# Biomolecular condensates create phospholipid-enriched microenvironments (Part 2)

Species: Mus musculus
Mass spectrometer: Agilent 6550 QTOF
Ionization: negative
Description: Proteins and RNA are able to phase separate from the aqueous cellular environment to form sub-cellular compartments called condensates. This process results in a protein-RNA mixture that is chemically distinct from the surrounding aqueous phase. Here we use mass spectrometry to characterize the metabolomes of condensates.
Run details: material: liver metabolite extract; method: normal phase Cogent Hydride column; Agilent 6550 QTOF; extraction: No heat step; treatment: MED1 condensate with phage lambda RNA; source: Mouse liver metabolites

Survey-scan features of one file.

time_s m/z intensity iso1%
119 209.935 2.0e4 -
119 217.027 1.8e4 -
119 447.021 1.6e4 -
119 323.006 1.5e4 -
119 196.986 1.4e4 -
119 457.012 1.4e4 -
120 556.276 2.5e4 -
120 200.989 1.7e4 -
120 631.348 1.7e4 -
120 275.001 1.5e4 -
120 337.007 1.4e4 -
120 429.011 1.4e4 -
120 352.858 1.4e4 -
120 219.998 1.3e4 -
121 266.030 1.7e4 -
121 210.990 1.6e4 -
121 401.009 1.5e4 -
121 567.013 1.2e4 -
122 370.999 1.6e4 -
122 264.999 1.5e4 -
122 250.996 1.3e4 -
122 101.002 1.2e4 -
123 421.004 1.4e4 -
123 225.002 1.4e4 -
123 471.008 1.4e4 -
123 220.027 1.3e4 -
124 509.288 3.3e4 -
124 204.993 1.9e4 -
124 127.001 1.8e4 -
124 561.489 1.7e4 -
124 262.997 1.5e4 -
124 290.007 1.3e4 -
124 607.023 1.2e4 -
125 858.522 2.1e4 72
125 265.148 1.7e4 -
125 508.039 1.4e4 -
125 207.000 1.4e4 -
125 561.017 1.3e4 -
125 545.017 1.2e4 -
126 287.000 1.8e4 -
126 307.097 1.8e4 -
126 426.999 1.7e4 -
126 128.998 1.5e4 -
126 477.006 1.3e4 -
127 507.273 3.3e4 -
127 317.034 3.3e4 -
127 379.252 3.1e4 -
127 320.997 1.8e4 -
127 453.006 1.4e4 -
127 413.009 1.3e4 -
128 373.008 2.2e4 -
128 338.009 1.3e4 -
130 219.488 2.7e4 -
130 491.008 1.7e4 -
130 289.000 1.6e4 -
130 339.007 1.5e4 -
131 213.012 2.8e4 -
131 238.979 2.1e4 -
131 131.035 1.9e4 -
131 188.000 1.7e4 -
132 146.042 2.3e4 -
132 463.187 2.2e4 -
132 215.067 2.1e4 -
132 319.001 1.5e4 -
132 431.088 1.4e4 -
133 394.998 1.4e4 -
135 235.923 2.4e4 -
135 487.013 1.8e4 -
135 330.003 1.7e4 -
136 303.028 4.7e4 -
136 39.004 4.2e4 -
136 254.991 2.8e4 -
136 334.063 2.1e4 -
136 143.081 2.0e4 -
136 129.092 1.6e4 -
137 114.934 3.4e4 -
137 111.019 2.9e4 -
137 330.034 2.7e4 -
137 343.003 2.7e4 -
137 306.049 1.9e4 -
137 199.171 1.8e4 -
137 213.055 1.7e4 -
137 213.186 1.7e4 -
137 285.996 1.6e4 -
137 307.004 1.5e4 -
138 182.031 3.5e4 -
138 332.174 3.2e4 -
138 331.038 2.5e4 -
138 425.013 2.4e4 -
138 171.139 2.4e4 -
138 143.108 2.2e4 -
138 123.545 2.0e4 -
138 118.928 2.0e4 -
138 503.008 2.0e4 -
138 241.217 1.8e4 -
138 269.249 1.8e4 -
138 185.155 1.7e4 -
138 384.013 1.6e4 -
139 94.981 3.3e4 -
139 157.124 2.3e4 -
140 317.040 3.9e4 -
140 108.487 3.8e4 -
140 401.106 3.0e4 -
140 331.025 2.4e4 -
140 227.202 2.3e4 -
140 114.031 2.1e4 -
140 159.066 1.7e4 -
141 41.997 4.6e4 -
141 228.161 4.1e4 -
141 331.001 1.9e4 -
141 138.001 1.5e4 -
142 189.040 2.9e4 -
142 441.003 2.0e4 -
143 184.007 2.5e4 -
144 255.937 1.9e4 -
144 280.992 1.9e4 -
144 406.022 1.7e4 -
145 154.018 3.0e4 -
145 548.025 2.0e4 -
145 469.001 1.9e4 -
146 622.132 1.8e4 -
147 242.990 2.9e4 -
147 238.985 2.0e4 -
148 674.038 1.7e4 -
149 599.320 2.3e4 -
150 250.954 2.4e4 -
151 473.029 3.7e4 -
153 258.922 2.5e4 -
155 330.041 2.9e4 -
157 152.028 2.8e4 -
157 379.252 2.0e4 -
157 131.035 2.0e4 -
157 367.005 1.9e4 -
158 331.029 2.7e4 -
158 351.221 2.3e4 -
158 143.108 2.3e4 -
159 219.488 3.3e4 -
159 171.140 2.3e4 -
159 157.124 2.3e4 -
160 463.188 3.8e4 -
160 272.996 3.5e4 -
160 503.268 3.3e4 -
160 334.062 2.6e4 -
160 369.007 2.3e4 -
160 159.066 2.3e4 -
160 269.249 2.1e4 -
160 199.171 2.1e4 -
160 213.186 1.8e4 -
161 332.174 3.0e4 -
161 123.545 2.9e4 -
161 235.923 2.8e4 -
161 272.057 2.3e4 -
161 36.965 2.1e4 -
161 227.202 2.1e4 -
161 215.068 2.1e4 -
161 307.102 2.0e4 -
162 210.975 4.1e4 -
162 158.106 4.0e4 -
162 151.061 3.1e4 -
162 143.082 2.8e4 -
162 127.015 2.0e4 -
162 302.053 1.9e4 -
163 88.004 2.6e4 -
166 481.131 2.2e4 -
166 165.040 2.1e4 -
168 174.018 4.4e4 -
168 208.986 2.5e4 -
168 423.008 1.6e4 -
170 234.995 2.5e4 -
170 71.014 2.2e4 -
170 417.009 1.9e4 -
170 359.042 4.1e4 -
170 189.058 3.1e4 -
171 437.014 1.7e4 -
173 317.031 2.2e4 -
175 279.001 3.4e4 -
175 127.001 2.2e4 -
175 274.040 1.9e4 -
175 243.063 1.7e4 -
177 357.097 1.9e4 -
178 262.993 2.4e4 -
178 387.017 1.7e4 -
179 473.028 3.3e4 -
179 352.997 2.0e4 -
181 185.008 3.4e4 -
181 338.066 2.2e4 -
181 186.047 2.2e4 -
181 674.039 2.1e4 -
183 287.993 2.6e4 -
183 255.001 1.8e4 -
183 317.008 1.7e4 -
184 269.986 2.2e4 -
185 622.133 2.3e4 -
186 211.002 4.4e4 -
186 119.035 2.1e4 -
188 196.905 2.0e4 -
189 260.023 2.0e4 -
190 468.994 2.4e4 -
192 911.379 2.8e4 -
193 149.046 2.8e4 -
194 352.053 2.3e4 -
195 289.277 3.2e4 -
196 223.024 2.2e4 -
197 369.008 2.6e4 -
198 301.006 3.2e4 -
203 219.489 2.2e4 -
205 312.901 2.3e4 -
206 80.965 3.4e4 -
208 294.890 3.6e4 -
209 158.106 3.7e4 -
209 311.902 2.8e4 -
210 333.036 4.2e4 -
212 337.078 2.4e4 -
215 283.264 2.9e4 -
215 343.082 2.9e4 -
215 88.004 2.3e4 -
216 335.049 4.2e4 -
216 332.174 2.7e4 -
218 255.233 3.8e4 -
218 347.004 2.6e4 -
219 123.545 2.3e4 -
220 303.035 3.8e4 -
222 289.284 4.1e4 -
222 146.042 3.4e4 -
222 911.378 3.1e4 -
224 190.036 3.9e4 -
225 143.082 2.5e4 -
226 597.304 2.7e4 -
227 533.102 3.1e4 -
229 105.019 2.3e4 -
232 447.137 3.7e4 -
239 283.103 3.3e4 -
242 34.968 4.7e4 -
242 358.958 4.6e4 -
242 239.023 3.2e4 -
242 103.004 2.8e4 -
242 571.288 2.6e4 -
243 148.992 4.6e4 -
243 152.997 3.9e4 -
243 463.188 3.7e4 -
244 221.012 4.6e4 -
244 262.972 2.8e4 -
244 401.076 2.7e4 -
245 239.078 3.6e4 -
245 87.009 3.4e4 -
245 235.572 3.1e4 -
246 71.014 4.5e4 -
247 85.029 2.6e4 -
251 317.003 4.8e4 -
264 347.004 2.7e4 -
266 383.100 3.3e4 -
266 192.991 2.5e4 -
267 118.991 4.3e4 -
267 294.984 2.8e4 -
267 599.320 2.6e4 -
269 244.988 2.8e4 -
273 389.014 4.6e4 -
273 282.085 2.8e4 -
277 211.022 2.8e4 -
280 134.895 2.6e4 -
281 252.998 2.5e4 -
285 255.233 3.9e4 -
285 283.264 3.1e4 -
289 114.934 3.2e4 -
290 134.895 2.5e4 -
290 252.998 2.3e4 -
291 220.989 3.1e4 -
292 293.892 3.1e4 -
293 244.988 2.5e4 -
294 605.156 4.2e4 -
294 195.906 3.2e4 -
296 143.082 3.4e4 -
297 369.008 2.2e4 -
300 154.949 3.1e4 -
300 88.004 2.6e4 -
302 146.041 4.2e4 -
303 123.545 3.6e4 -
304 220.992 3.2e4 -
305 762.508 2.4e4 -
312 168.015 3.4e4 -
313 860.195 2.9e4 -
315 616.105 3.0e4 -
317 165.020 2.4e4 -
318 135.030 3.2e4 -
326 138.986 3.3e4 -
327 333.038 4.0e4 -
328 622.132 2.5e4 -
329 605.156 4.8e4 -
336 580.152 2.8e4 -
349 168.991 2.5e4 -
352 622.132 2.8e4 -
368 306.041 3.3e4 -
368 168.989 2.9e4 -
390 305.044 3.4e4 -
400 126.004 3.9e4 -
400 1041.171 3.9e4 -
400 499.050 2.7e4 -
438 224.024 2.9e4 -
439 138.971 3.0e4 -
449 622.132 3.2e4 -
459 188.982 2.6e4 -
460 389.050 2.8e4 -
468 203.103 2.6e4 -
483 452.279 3.5e4 -
491 302.534 3.8e4 -
495 625.147 3.9e4 -
500 393.011 3.4e4 -
501 145.540 3.3e4 -
501 389.015 3.0e4 -
502 607.133 2.4e4 -
504 560.140 4.2e4 -
505 168.991 2.7e4 -
505 118.993 2.6e4 -
508 242.987 2.5e4 -
510 370.062 3.1e4 -
510 130.051 2.6e4 -
512 190.036 4.6e4 -
512 127.077 2.8e4 -
516 268.049 3.3e4 -
517 89.024 2.7e4 -
517 235.992 2.6e4 -
519 389.050 4.1e4 -
519 225.008 3.4e4 -
519 220.989 2.2e4 -
520 1034.992 3.6e4 -
521 325.034 3.9e4 -
521 174.950 2.2e4 -
521 252.998 2.1e4 -
522 288.951 4.7e4 -
522 251.004 2.9e4 -
523 313.065 3.9e4 -
523 289.280 3.5e4 -
523 170.992 2.3e4 -
524 130.993 2.3e4 -
525 138.985 2.9e4 -
526 417.073 4.2e4 -
526 162.983 3.6e4 -
527 99.009 3.0e4 -
527 194.990 2.3e4 -
529 560.827 4.5e4 65
529 289.961 2.4e4 -
530 561.834 4.5e4 -
530 890.591 4.3e4 -
530 892.605 3.7e4 -
531 146.046 3.7e4 -
532 144.994 4.6e4 -
533 951.607 2.4e4 -
535 188.982 3.6e4 -
535 242.987 2.6e4 -
536 938.600 2.6e4 104
537 276.047 3.7e4 -
537 61.988 2.9e4 -
537 293.177 2.4e4 -
537 344.998 1.9e4 -
538 534.812 4.5e4 65
538 235.087 2.3e4 -
539 189.052 2.6e4 -
540 173.006 2.1e4 -
540 129.019 2.1e4 -
540 112.937 2.0e4 -
541 354.057 3.3e4 -
544 94.995 3.1e4 -
544 522.815 2.9e4 93
544 276.995 1.9e4 -
544 915.607 1.5e4 -
545 174.089 4.8e4 -
545 378.097 2.6e4 -
545 244.058 2.2e4 -
546 323.033 2.3e4 -
547 814.560 4.4e4 48
547 902.601 2.4e4 105
548 287.984 3.4e4 -
548 144.067 2.6e4 -
548 657.310 1.8e4 -
549 854.522 3.8e4 45
549 286.023 3.8e4 -
549 128.035 3.5e4 -
549 170.046 2.8e4 -
549 610.802 1.7e4 -
550 510.816 1.7e4 -
550 159.067 1.5e4 -
551 790.560 2.4e4 -
551 249.978 1.8e4 -
551 613.139 1.7e4 -
552 420.003 4.0e4 -
552 68.996 3.9e4 -
552 605.146 1.6e4 -
552 402.002 1.1e4 -
553 792.574 2.0e4 -
553 161.045 1.6e4 -
553 156.030 1.1e4 -
553 146.989 1.1e4 -
553 441.002 1.0e4 -
553 212.982 9.3e3 -
554 244.987 2.3e4 -
554 270.066 2.2e4 -
554 234.995 1.5e4 -
554 227.041 1.2e4 -
554 114.934 8.7e3 -
555 60.017 4.4e4 -
